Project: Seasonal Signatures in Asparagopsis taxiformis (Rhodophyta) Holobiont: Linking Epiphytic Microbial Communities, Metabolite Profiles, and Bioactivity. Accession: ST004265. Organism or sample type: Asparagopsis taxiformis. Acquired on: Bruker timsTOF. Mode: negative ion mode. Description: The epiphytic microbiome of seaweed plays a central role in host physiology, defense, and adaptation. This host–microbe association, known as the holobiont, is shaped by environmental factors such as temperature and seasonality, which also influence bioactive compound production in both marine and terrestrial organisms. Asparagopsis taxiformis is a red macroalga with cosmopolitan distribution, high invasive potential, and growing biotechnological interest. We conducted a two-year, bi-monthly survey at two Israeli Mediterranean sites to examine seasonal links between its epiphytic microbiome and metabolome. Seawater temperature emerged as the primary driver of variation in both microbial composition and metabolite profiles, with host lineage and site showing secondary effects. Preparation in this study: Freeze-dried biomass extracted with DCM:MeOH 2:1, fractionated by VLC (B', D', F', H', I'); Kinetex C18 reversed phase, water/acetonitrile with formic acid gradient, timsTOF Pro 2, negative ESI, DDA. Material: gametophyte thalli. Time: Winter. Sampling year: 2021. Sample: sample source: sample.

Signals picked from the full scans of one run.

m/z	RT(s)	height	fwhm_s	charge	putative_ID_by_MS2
206.9947	29	7.6e4	7	-
347.0288	29	6.9e4	7	-
208.9085	29	6.8e4	5	-
371.0731	29	6.5e4	7	-
469.0302	29	5.4e4	5	-
209.0047	29	4.8e4	9	1
256.9346	29	4.8e4	7	-
349.0260	29	4.8e4	7	-
291.0079	29	4.7e4	7	-
276.8000	29	4.6e4	5	-
174.9313	29	4.3e4	7	-
200.9729	29	4.3e4	7	-
444.9855	29	4.0e4	5	-
392.9762	29	3.6e4	7	-
395.1178	29	3.4e4	5	-
258.9317	29	3.2e4	7	-
102.9570	29	3.1e4	9	-
184.8638	29	3.1e4	5	-
390.9785	29	2.9e4	7	-
244.9233	29	2.8e4	5	-
242.9247	29	2.8e4	5	-
364.9798	29	2.8e4	5	-
373.0110	29	2.8e4	5	-
228.8136	29	2.6e4	5	-
176.9284	29	2.6e4	7	-
230.8115	29	2.4e4	5	-
143.9916	29	2.4e4	5	-
106.9810	29	2.3e4	11	-
266.9635	29	2.2e4	5	-
185.0073	29	2.1e4	5	-
373.0707	29	2.1e4	5	-
371.0019	29	2.1e4	5	-
199.0230	29	2.0e4	5	-
348.9663	29	2.0e4	5	-
324.9263	29	2.0e4	5	-
184.9601	29	1.9e4	9	-
326.9257	29	1.8e4	5	-
174.9781	29	1.8e4	5	-
346.9569	29	1.7e4	5	-
113.0226	29	1.5e4	7	-
264.9535	29	1.5e4	5	-
166.0181	29	1.5e4	9	-
428.9605	29	1.4e4	5	-
453.0058	29	1.4e4	5	-
408.9285	29	1.4e4	5	-
455.0135	29	1.4e4	7	-
584.9478	29	1.3e4	5	-
453.0763	29	1.3e4	5	-
211.8832	29	1.3e4	5	-
165.8947	29	1.2e4	7	-
103.0039	29	1.2e4	9	-
430.9674	29	1.2e4	5	-
148.9044	29	1.2e4	7	-
146.9064	29	1.1e4	7	-
379.0916	29	1.1e4	11	-
128.0355	29	1.0e4	11	-
477.1210	29	1.0e4	7	-
535.0098	29	9.7e3	5	-
186.8609	29	9.6e3	7	-
104.9540	29	9.6e3	9	-
512.9712	29	9.4e3	5	-
394.9737	29	9.3e3	7	-
429.0317	29	9.2e3	5	-
194.8927	29	8.4e3	5	-
325.1024	29	8.3e3	7	-
436.9260	29	8.2e3	7	-
274.8856	29	8.1e3	5	-
316.0893	29	8.0e3	5	-
510.9639	29	7.8e3	5	-
192.9791	29	7.6e3	7	-
350.9639	29	7.5e3	5	-
268.9607	29	7.3e3	5	-
186.9573	29	6.1e3	7	-
179.0564	29	5.9e3	12	-
274.9816	29	5.0e3	7	-
212.0629	29	4.9e3	7	-
210.0434	29	4.4e3	11	-
149.0724	29	4.2e3	9	-
110.9759	29	3.4e3	7	-
143.0352	29	2.9e3	11	-
121.0296	31	8.7e4	7	-
172.8433	31	8.4e4	7	-
507.1939	31	6.2e4	7	1	C18H35O16-
335.0966	31	5.2e4	10	1	C11H20NaO10-
218.8313	31	4.9e4	7	-
170.8453	31	4.3e4	6	-
174.8413	31	4.0e4	6	-
216.8333	31	3.8e4	7	-
299.0990	31	2.9e4	11	1
220.8297	31	2.9e4	6	-
240.0916	31	2.7e4	6	-
243.0991	31	2.5e4	9	-
417.0998	31	2.5e4	9	1
156.0067	31	2.3e4	6	-
228.8331	31	2.2e4	6	-
499.1027	31	2.0e4	7	-
214.8354	31	1.9e4	7	-
262.8220	31	1.7e4	7	-
264.8198	31	1.5e4	7	-
177.0344	31	1.4e4	7	-
295.1039	31	1.3e4	6	-
581.1060	31	1.3e4	7	-
178.9884	31	1.2e4	6	-
475.0585	31	1.2e4	9	-
215.0213	31	1.2e4	7	-
196.0287	31	1.2e4	7	-
589.1977	31	1.1e4	7	-
266.8181	31	1.1e4	6	-
393.0550	31	1.1e4	9	-
129.0557	31	1.0e4	6	-
410.9877	31	9.6e3	7	-
557.0623	31	9.4e3	7	-
565.1523	31	8.6e3	7	-
112.9858	31	8.5e3	16	-
492.9908	31	8.5e3	7	-
386.9435	31	7.2e3	9	-
574.9940	31	7.0e3	6	-
468.9456	31	6.9e3	7	-
124.0075	31	6.7e3	9	-
345.0151	31	6.6e3	9	-
550.9498	31	5.6e3	7	-
381.1015	31	5.4e3	7	-
263.0128	31	5.4e3	9	-
451.0142	31	4.8e3	9	-
310.9799	31	4.7e3	7	-
485.0865	31	4.7e3	7	-
639.0647	31	4.5e3	7	-
194.9891	31	4.3e3	7	-
320.9717	31	4.1e3	9	-
101.0611	31	3.9e3	6	-
101.0246	31	3.8e3	11	-
235.0827	31	3.6e3	10	-
567.1503	31	3.6e3	7	-
533.0166	31	3.5e3	9	-
521.0007	31	3.3e3	7	-
176.9836	31	3.1e3	8	-
311.0521	33	4.2e4	8	-
287.1407	33	1.5e4	7	-
313.0497	33	1.4e4	10	-
439.0816	33	8.1e3	8	-
356.9994	33	8.0e3	8	-
181.0097	33	7.5e3	12	-
321.0811	33	7.0e3	9	-
355.0016	33	6.7e3	8	-
304.9408	33	6.6e3	6	-
222.9374	33	6.5e3	8	-
357.0784	33	5.6e3	7	-
369.0108	33	5.1e3	6	-
401.0740	33	5.0e3	6	-
362.8987	33	4.3e3	8	-
395.0523	33	4.1e3	7	-
579.2420	33	3.5e3	6	-
396.9729	33	3.4e3	7	-
286.9361	33	3.4e3	7	-
275.0755	35	1.2e4	10	-
246.9817	35	6.2e3	8	-
146.9735	35	5.8e3	11	-
198.8924	35	3.3e3	5	-
380.7145	40	4.1e3	12	-
188.9057	40	3.8e3	13	-
400.8680	47	4.8e3	20	-
334.8967	50	5.1e3	23	-
294.9044	54	4.7e3	28	-
201.0258	82	5.5e3	65	-
217.0035	121	5.7e3	178	-
176.9362	158	3.6e3	172	-
222.9152	231	4.3e3	229	-
194.9061	240	5.4e3	176	-
144.9756	245	3.9e3	151	-
394.8513	255	3.5e3	115	-
420.1874	258	3.4e3	7	-
328.8801	259	3.3e3	148	-
495.2817	280	4.5e3	10	1
539.3078	284	7.3e3	7	1
242.1765	288	1.4e4	9	1
583.3341	289	6.9e3	7	1
157.1236	290	4.1e3	9	-
627.3597	292	5.7e3	7	1
236.0964	299	3.5e3	7	-
181.1346	304	6.8e3	9	-
329.2336	314	7.9e3	20	1
239.0778	317	2.1e4	33	1
261.0598	320	3.6e3	28	-
221.0671	322	4.3e3	27	-
418.2000	326	1.2e5	8	1
440.1819	326	7.8e3	8	1
480.1744	326	3.3e3	8	-
157.1237	328	1.3e4	8	-
293.1764	329	1.4e5	5	1	C17H25O4-
236.1058	329	4.3e4	5	1
221.1549	329	2.7e4	5	1
220.1471	329	9.5e3	6	-
315.1581	329	7.9e3	7	-
355.1511	329	3.7e3	6	-
461.1154	329	3.1e3	5	-
329.2338	332	6.9e3	10	-
309.1713	333	3.5e3	12	-
334.8967	343	1.0e4	141	-
313.2389	343	3.5e3	11	-
400.8684	344	8.0e3	155	-
